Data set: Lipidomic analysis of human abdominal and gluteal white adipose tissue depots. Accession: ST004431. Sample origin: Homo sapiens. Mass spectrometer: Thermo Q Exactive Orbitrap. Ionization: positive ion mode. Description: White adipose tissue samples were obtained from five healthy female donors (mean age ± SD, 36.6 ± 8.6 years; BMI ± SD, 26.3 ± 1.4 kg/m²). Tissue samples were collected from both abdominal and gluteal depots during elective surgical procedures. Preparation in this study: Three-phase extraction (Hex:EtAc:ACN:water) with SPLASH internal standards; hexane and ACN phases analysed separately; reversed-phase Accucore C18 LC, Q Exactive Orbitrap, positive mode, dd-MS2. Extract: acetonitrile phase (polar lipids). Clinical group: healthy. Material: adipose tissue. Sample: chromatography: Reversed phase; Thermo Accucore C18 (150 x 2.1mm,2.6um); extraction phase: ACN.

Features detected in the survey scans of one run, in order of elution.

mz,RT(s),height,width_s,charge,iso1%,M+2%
624.9315,1929,9.9e4,205,-,-,-
381.2255,1929,8.8e4,497,-,-,-
616.8169,1932,2.2e5,300,-,-,-
674.4125,1932,1.5e5,809,-,-,-
820.7794,1932,1.4e5,229,-,-,-
672.5267,1932,9.2e4,513,-,-,-
319.2251,1932,7.5e4,630,-,-,-
305.1728,1932,6.4e4,93,-,-,-
773.2756,1932,6.4e4,45,-,-,-
409.3728,1932,5.3e4,21,-,-,-
385.2355,1935,1.6e5,649,-,-,-
420.9688,1935,1.1e5,282,-,-,-
489.8770,1935,1.0e5,239,-,-,-
557.4462,1935,1.0e5,737,-,-,-
325.2373,1935,5.0e4,13,-,-,-
349.0606,1937,2.6e5,574,-,-,-
391.1079,1937,1.8e5,646,-,-,-
478.1793,1937,8.5e4,795,-,-,-
532.9001,1937,6.9e4,120,-,-,-
315.1786,1937,5.5e4,19,-,-,-
682.8908,1937,5.5e4,13,-,-,-
894.8106,1937,5.1e4,40,-,-,-
293.1965,1940,1.4e5,1689,-,-,-
311.2568,1940,1.1e5,838,-,-,-
337.2353,1940,1.1e5,894,-,-,-
267.1579,1940,8.8e4,523,-,-,-
328.2485,1940,6.8e4,96,-,-,-
295.2124,1940,6.7e4,24,-,-,-
849.7732,1940,5.8e4,16,-,-,-
354.8950,1943,3.7e5,593,-,-,-
614.8197,1943,3.4e5,303,-,-,-
505.8642,1943,2.5e5,1001,-,-,-
684.8043,1943,2.0e5,287,-,-,-
388.3430,1943,1.1e5,867,-,-,-
956.7547,1943,7.9e4,207,-,-,-
314.2777,1943,7.3e4,708,-,-,-
835.7718,1943,6.8e4,146,-,-,-
432.3326,1943,6.5e4,32,-,-,-
675.4155,1943,6.0e4,29,-,-,-
311.1271,1943,5.2e4,21,-,-,-
422.8825,1945,5.7e5,292,-,-,-
348.9907,1945,2.3e5,536,-,-,-
309.2046,1945,1.9e5,872,-,-,-
777.8136,1945,1.5e5,255,-,-,-
268.2124,1945,1.2e5,1271,-,-,-
481.2847,1945,6.2e4,61,-,-,-
357.2041,1945,6.0e4,19,-,-,-
267.1208,1945,5.9e4,69,-,-,-
709.8261,1948,1.9e5,255,-,-,-
1022.7445,1948,1.0e5,130,-,-,-
436.8592,1948,6.5e4,43,-,-,-
270.2146,1948,6.5e4,136,-,-,-
654.8587,1948,6.2e4,35,-,-,-
251.1258,1948,6.1e4,21,-,-,-
981.7757,1951,9.8e4,149,-,-,-
913.7876,1951,9.7e4,213,-,-,-
293.1734,1951,9.6e4,515,-,-,-
259.1329,1953,5.7e5,297,-,-,-
490.8703,1953,4.4e5,255,-,-,-
558.8579,1953,4.0e5,239,-,-,-
417.3461,1953,2.3e5,295,-,-,-
340.3580,1953,2.2e5,364,-,-,-
311.9297,1953,1.9e5,1095,-,-,-
493.1228,1953,8.1e4,229,-,-,-
289.1780,1953,8.1e4,587,-,-,-
362.2264,1953,7.1e4,27,-,-,-
356.3891,1953,6.8e4,88,-,-,-
451.2312,1956,5.9e5,229,1,36,-
896.7980,1956,5.5e5,58,1,15,30
379.9172,1956,5.5e5,229,-,-,-
299.1106,1956,4.8e5,298,-,-,-
651.8676,1956,4.6e5,40,-,-,-
719.8547,1956,4.4e5,16,-,-,-
365.1060,1956,4.3e5,16,-,-,-
964.7855,1956,4.1e5,27,-,-,-
833.8253,1956,3.9e5,19,-,-,-
787.8422,1956,3.9e5,19,-,-,-
332.3317,1956,3.6e5,603,-,-,-
855.8297,1956,3.4e5,13,-,-,-
365.2779,1956,3.3e5,16,-,-,-
799.8314,1956,3.3e5,13,-,-,-
1032.7724,1956,2.9e5,13,-,-,-
343.2959,1956,2.9e5,1076,-,-,-
731.8441,1956,2.9e5,11,-,-,-
867.8191,1956,2.9e5,16,-,-,-
923.8160,1956,2.8e5,16,-,-,-
1100.7592,1956,2.4e5,11,-,-,-
697.8504,1956,2.0e5,13,-,-,-
1059.7905,1956,1.7e5,13,-,-,-
294.2408,1956,1.7e5,37,-,-,-
663.8561,1956,1.6e5,11,-,-,-
651.3360,1956,1.6e5,146,-,-,-
281.1737,1956,1.6e5,603,-,-,-
1168.7477,1956,1.5e5,11,-,-,-
966.7836,1956,1.4e5,16,-,-,-
479.2627,1956,1.3e5,263,-,-,-
600.8864,1956,1.3e5,29,-,-,-
258.1365,1956,1.3e5,138,-,-,-
342.3737,1956,1.3e5,846,-,-,-
1034.7714,1956,1.1e5,21,-,-,-
679.3677,1956,9.4e4,64,-,-,-
623.3050,1956,8.7e4,308,-,-,-
472.9028,1956,8.5e4,11,-,-,-
301.1624,1956,8.2e4,16,-,-,-
305.1582,1956,8.1e4,16,-,-,-
460.9251,1958,4.8e5,13,-,-,-
596.9001,1958,4.4e5,11,-,-,-
873.3345,1958,4.3e5,8,-,-,-
528.9128,1958,4.2e5,13,-,-,-
805.3473,1958,3.9e5,8,-,-,-
392.9374,1958,3.8e5,11,-,-,-
474.9409,1958,3.7e5,16,-,-,-
664.8874,1958,3.7e5,11,-,-,-
765.8378,1958,3.5e5,13,-,-,-
542.9286,1958,3.4e5,13,-,-,-
351.0998,1958,3.3e5,115,1,26,-
771.3532,1958,3.2e5,11,-,-,-
732.8751,1958,3.2e5,11,-,-,-
880.8215,1958,3.0e5,13,-,-,-
778.8384,1958,2.7e5,8,-,-,-
610.9158,1958,2.7e5,13,-,-,-
812.8324,1958,2.5e5,11,2,76,-
703.3660,1958,2.4e5,11,-,-,-
737.3598,1958,2.4e5,11,-,-,-
678.9032,1958,2.4e5,13,-,-,-
406.9533,1958,2.4e5,13,-,-,-
915.3203,1958,2.4e5,8,-,-,-
259.1520,1958,2.2e5,32,-,-,-
948.8099,1958,2.2e5,8,-,-,-
800.8632,1958,2.1e5,13,-,-,-
991.8048,1958,2.1e5,13,-,-,-
746.8908,1958,2.1e5,13,-,-,-
284.3316,1958,2.0e5,19,-,-,-
936.8404,1958,1.9e5,11,-,-,-
819.8511,1958,1.9e5,8,-,-,-
304.1547,1958,1.9e5,157,-,-,-
814.8770,1958,1.8e5,11,-,-,-
868.8524,1958,1.7e5,13,-,-,-
261.1111,1958,1.6e5,37,-,-,-
745.3513,1958,1.5e5,11,-,-,-
317.1153,1958,1.5e5,21,-,-,-
257.1365,1958,1.4e5,35,-,-,-
751.8627,1958,1.4e5,8,-,-,-
315.1783,1958,1.2e5,22,-,-,-
271.1885,1958,1.2e5,27,-,-,-
1127.7768,1958,1.1e5,11,-,-,-
457.2760,1958,1.1e5,75,-,-,-
1004.8272,1958,1.1e5,11,-,-,-
540.8906,1958,9.1e4,21,-,-,-
257.1731,1958,7.1e4,11,-,-,-
271.1529,1958,6.6e4,24,-,-,-
718.8383,1961,4.5e5,13,-,-,-
786.8260,1961,4.5e5,11,-,-,-
854.8132,1961,3.8e5,11,-,-,-
912.7832,1961,3.5e5,11,-,-,-
980.7705,1961,2.8e5,11,-,-,-
990.7878,1961,2.6e5,8,-,-,-
922.8014,1961,2.6e5,11,-,-,-
399.1787,1961,2.5e5,16,-,-,-
1048.7574,1961,2.4e5,11,-,-,-
476.9078,1961,2.2e5,27,-,-,-
310.9132,1961,2.2e5,11,-,-,-
875.8109,1961,2.1e5,11,-,-,-
846.8274,1961,2.0e5,11,2,112,-
739.8361,1961,2.0e5,8,-,-,-
255.9784,1961,2.0e5,11,-,-,-
459.9410,1961,1.8e5,8,-,-,-
1116.7458,1961,1.7e5,11,-,-,-
705.8422,1961,1.7e5,8,-,-,-
841.8162,1961,1.7e5,8,-,-,-
257.1476,1961,1.6e5,14,-,-,-
807.8230,1961,1.5e5,11,-,-,-
264.9288,1961,1.3e5,16,-,-,-
671.8485,1961,1.1e5,8,-,-,-
261.1312,1961,1.0e5,16,-,-,-
331.2098,1961,1.0e5,40,-,-,-
1184.7331,1961,9.4e4,11,-,-,-
708.8212,1964,5.7e5,16,-,-,-
776.8083,1964,5.2e5,14,-,-,-
272.9450,1964,4.3e5,27,-,-,-
844.7959,1964,4.2e5,14,-,-,-
408.9203,1964,2.8e5,24,-,-,-
340.9323,1964,2.3e5,27,1,13,-
952.8208,1964,7.0e4,14,-,-,-
612.8823,1967,1.7e5,22,-,-,-
680.8699,1967,1.6e5,16,-,-,-
816.8452,1967,1.3e5,14,-,-,-
748.8568,1967,1.2e5,19,-,-,-
292.1718,1967,1.1e5,19,-,-,-
884.8329,1967,9.7e4,11,-,-,-
314.0980,1967,8.2e4,11,-,-,-
310.1824,1967,4.6e4,14,-,-,-
544.8953,1969,2.1e5,22,-,-,-
782.7673,1969,8.3e4,14,-,-,-
252.1603,1969,7.7e4,35,-,-,-
822.8002,1969,6.8e4,11,-,-,-
918.7407,1969,5.6e4,11,-,-,-
477.9098,1969,4.2e4,14,-,-,-
832.8221,1969,4.1e4,11,-,-,-
466.8817,1969,4.1e4,11,-,-,-
442.8281,1972,1.8e5,19,-,-,-
510.8159,1972,1.8e5,16,-,-,-
578.8035,1972,1.3e5,16,-,-,-
550.8526,1972,1.2e5,19,-,-,-
254.1394,1972,1.1e5,44,-,-,-
618.8400,1972,1.1e5,16,-,-,-
646.7899,1972,1.0e5,16,-,-,-
686.8271,1972,8.4e4,16,-,-,-
714.7788,1972,8.4e4,14,-,-,-
754.8133,1972,7.6e4,14,-,-,-
628.8604,1972,7.2e4,22,-,-,-
593.5456,1972,4.5e4,44,-,-,-
647.2112,1972,4.4e4,16,-,-,-
655.8164,1972,4.3e4,41,-,-,-
726.2584,1972,4.2e4,25,-,-,-
622.8965,1972,4.1e4,41,-,-,-
691.4377,1972,3.4e4,11,-,-,-
458.8020,1972,3.3e4,11,-,-,-
664.4206,1972,3.1e4,33,-,-,-
317.8864,1972,2.6e4,22,-,-,-
306.8525,1975,3.3e5,22,-,-,-
374.8401,1975,2.3e5,19,-,-,-
414.8774,1975,1.6e5,19,-,-,-
482.8652,1975,1.3e5,19,-,-,-
560.8727,1975,9.9e4,30,-,-,-
426.8025,1975,9.2e4,19,-,-,-
702.8048,1975,6.1e4,16,-,-,-
516.7726,1975,5.5e4,16,-,-,-
770.7924,1975,5.3e4,16,-,-,-
624.7968,1975,5.0e4,14,-,-,-
652.7476,1975,4.9e4,11,-,-,-
322.8265,1975,4.7e4,22,-,-,-
700.0431,1975,4.6e4,30,-,-,-
615.7261,1975,4.6e4,33,-,-,-
682.2319,1975,4.4e4,19,-,-,-
584.7603,1975,4.4e4,14,-,-,-
656.0168,1975,4.2e4,27,-,-,-
692.7841,1975,4.0e4,14,-,-,-
579.0372,1975,3.9e4,33,-,-,-
664.8244,1975,3.8e4,33,-,-,-
760.7700,1975,3.6e4,11,-,-,-
726.4585,1975,3.6e4,49,-,-,-
673.6271,1975,3.4e4,33,-,-,-
776.7501,1975,3.4e4,11,-,-,-
390.8143,1975,3.3e4,14,-,-,-
348.8863,1975,3.2e4,16,-,-,-
571.6998,1975,3.0e4,19,-,-,-
630.5682,1975,2.8e4,101,-,-,-
590.8884,1975,2.6e4,11,-,-,-
608.0539,1975,2.4e4,25,-,-,-
284.8707,1977,2.5e5,27,-,-,-
346.8893,1977,1.7e5,25,-,-,-
492.8856,1977,1.4e5,22,-,-,-
566.8300,1977,1.0e5,22,-,-,-
420.8345,1977,8.2e4,19,-,-,-
634.8178,1977,7.9e4,16,-,-,-
488.8217,1977,7.2e4,16,-,-,-
448.7847,1977,6.4e4,16,-,-,-
640.7739,1977,5.4e4,16,-,-,-
556.8095,1977,5.3e4,16,-,-,-
708.7615,1977,3.8e4,14,-,-,-
629.4015,1977,3.8e4,25,-,-,-
615.5589,1977,3.7e4,52,3,92,-
735.2638,1977,3.6e4,63,-,-,-
682.4326,1977,3.5e4,44,-,-,-
699.8423,1977,3.4e4,30,-,-,-
708.8484,1977,3.1e4,33,-,-,-
682.6328,1977,3.1e4,11,-,-,-
454.9134,1977,3.0e4,14,-,-,-
460.8709,1977,2.9e4,14,-,-,-
578.8709,1977,2.8e4,44,-,-,-
522.9009,1977,2.8e4,14,-,-,-
760.5872,1977,2.8e4,60,-,-,-
596.8440,1977,2.8e4,16,-,-,-
826.5188,1977,2.4e4,11,-,-,-
735.0635,1977,2.4e4,38,-,-,-
744.0693,1977,2.3e4,22,-,-,-
354.8427,1977,2.3e4,16,-,-,-
659.9192,1977,2.2e4,36,-,-,-
278.9017,1980,1.6e5,35,1,15,17
498.8424,1980,1.4e5,25,-,-,-
404.8205,1980,1.1e5,25,-,-,-
352.8459,1980,1.0e5,27,-,-,-
504.7991,1980,8.5e4,25,-,-,-
572.7865,1980,6.9e4,19,-,-,-
538.8792,1980,5.8e4,33,-,-,-
330.8637,1980,5.5e4,30,-,-,-
637.7387,1980,5.0e4,35,-,-,-
606.8667,1980,4.8e4,19,-,-,-
612.8234,1980,4.7e4,22,-,-,-
601.0509,1980,4.4e4,35,-,-,-
680.8108,1980,3.8e4,16,-,-,-
578.7432,1980,3.5e4,14,-,-,-
593.3790,1980,3.4e4,30,3,120,-
644.9097,1980,3.3e4,30,-,-,-
528.8576,1980,3.2e4,16,-,-,-
748.7983,1980,3.1e4,14,-,-,-
386.9261,1980,2.8e4,16,-,-,-
709.0485,1980,2.5e4,16,-,-,-
667.2570,1980,2.4e4,16,-,-,-
764.7750,1980,2.4e4,11,-,-,-
436.8112,1983,1.2e5,30,-,-,-
476.8486,1983,9.1e4,33,-,-,-
382.8382,1983,8.8e4,27,-,-,-
270.9718,1983,4.6e4,38,-,-,-
510.7555,1983,4.0e4,25,-,-,-
630.2340,1983,4.0e4,66,-,-,-
634.7576,1983,3.6e4,22,-,-,-
618.7796,1983,3.5e4,19,-,-,-
659.7522,1983,3.4e4,66,-,-,-
586.2080,1983,3.4e4,60,-,-,-
404.8078,1983,3.3e4,19,-,-,-
608.5554,1983,3.3e4,68,-,-,-
571.5326,1983,3.2e4,35,-,-,-
440.8724,1983,3.0e4,27,-,-,-
717.6535,1983,2.6e4,57,-,-,-
584.6988,1983,2.6e4,16,-,-,-
392.8832,1983,2.5e4,11,-,-,-
322.9342,1983,2.5e4,35,-,-,-
514.8168,1983,2.4e4,14,-,-,-
624.7351,1983,2.3e4,11,-,-,-
452.7853,1983,2.3e4,16,-,-,-
318.9383,1983,2.1e4,33,-,-,-
260.0970,1983,2.0e4,14,-,-,-
402.9037,1986,1.2e5,66,1,15,-
470.8920,1986,7.7e4,41,-,-,-
482.8055,1986,5.0e4,30,-,-,-
696.7886,1986,3.7e4,49,-,-,-
752.6740,1986,3.6e4,33,-,-,-
691.0373,1986,3.4e4,46,-,-,-
637.5721,1986,3.2e4,68,-,-,-
540.7346,1986,3.0e4,27,-,-,-
562.7164,1986,2.8e4,25,-,-,-
384.7972,1986,2.8e4,77,-,-,-
743.8694,1986,2.6e4,55,-,-,-
516.8846,1986,2.0e4,16,-,-,-
300.8354,1986,1.9e4,41,-,-,-
408.8610,1988,7.4e4,44,-,-,-
420.7847,1988,6.6e4,46,-,-,-
446.8287,1988,3.2e4,33,-,-,-
758.5720,1988,3.1e4,71,-,-,-
586.3760,1988,2.8e4,49,-,-,-
488.7735,1988,2.4e4,30,-,-,-
360.8935,1988,2.4e4,35,-,-,-
566.7702,1991,4.6e4,57,-,-,-
630.4018,1991,4.5e4,44,-,-,-
674.7920,1991,3.0e4,68,-,-,-
522.8400,1991,2.8e4,38,-,-,-
341.8623,1991,2.8e4,71,-,-,-
518.7523,1991,2.6e4,49,-,-,-
530.8885,1991,2.5e4,33,-,-,-
680.7488,1991,2.3e4,36,-,-,-
742.7811,1991,2.0e4,14,-,-,-
319.0559,1991,1.9e4,22,-,-,-
496.7712,1991,1.9e4,22,-,-,-
334.9158,1994,1.4e5,74,1,14,-
398.8029,1994,5.3e4,60,-,-,-
414.8175,1994,4.2e4,33,-,-,-
313.9114,1994,3.9e4,52,-,-,-
400.9300,1994,3.6e4,47,-,-,-
623.0631,1994,3.5e4,93,-,-,-
358.8830,1994,3.2e4,63,-,-,-
600.8505,1994,2.9e4,55,-,-,-
280.9940,1994,2.7e4,49,-,-,-
612.7594,1994,2.6e4,74,-,-,-
458.8612,1994,2.4e4,44,-,-,-
580.8014,1994,2.0e4,25,-,-,-
354.9374,1994,1.9e4,16,-,-,-
381.8994,1997,3.8e4,52,-,-,-
284.9389,1997,3.8e4,74,-,-,-
417.8481,1997,2.7e4,57,-,-,-
316.9294,1997,2.6e4,52,-,-,-
696.7278,1997,2.4e4,57,-,-,-
394.9737,1997,2.3e4,52,-,-,-
351.9871,1997,2.3e4,38,-,-,-
340.8735,1997,2.2e4,25,-,-,-
804.7543,1997,2.1e4,33,-,-,-
532.8625,1999,5.0e4,66,-,-,-
420.9015,1999,3.1e4,38,-,-,-
637.9064,1999,3.0e4,30,-,-,-
463.8909,1999,2.1e4,33,-,-,-
371.8659,1999,1.9e4,25,-,-,-
277.0090,1999,1.6e4,16,-,-,-
443.8713,1999,1.6e4,22,-,-,-
464.8747,2002,6.7e4,68,-,-,-
300.0251,2002,5.0e4,60,-,-,-
376.8213,2002,3.1e4,49,-,-,-
645.2440,2002,3.0e4,52,-,-,-
373.9693,2002,2.7e4,33,-,-,-
315.9089,2002,2.7e4,84,-,-,-
279.0331,2002,2.6e4,74,-,-,-
286.2022,2002,2.5e4,25,-,-,-
264.9674,2002,2.4e4,79,-,-,-
379.9376,2002,2.1e4,44,-,-,-
332.9414,2002,2.0e4,16,-,-,-
336.9128,2002,1.9e4,25,-,-,-
257.9779,2002,1.7e4,36,-,-,-
326.9860,2005,5.7e4,60,-,-,-
357.9560,2005,3.0e4,92,-,-,-
436.8805,2005,2.5e4,27,-,-,-
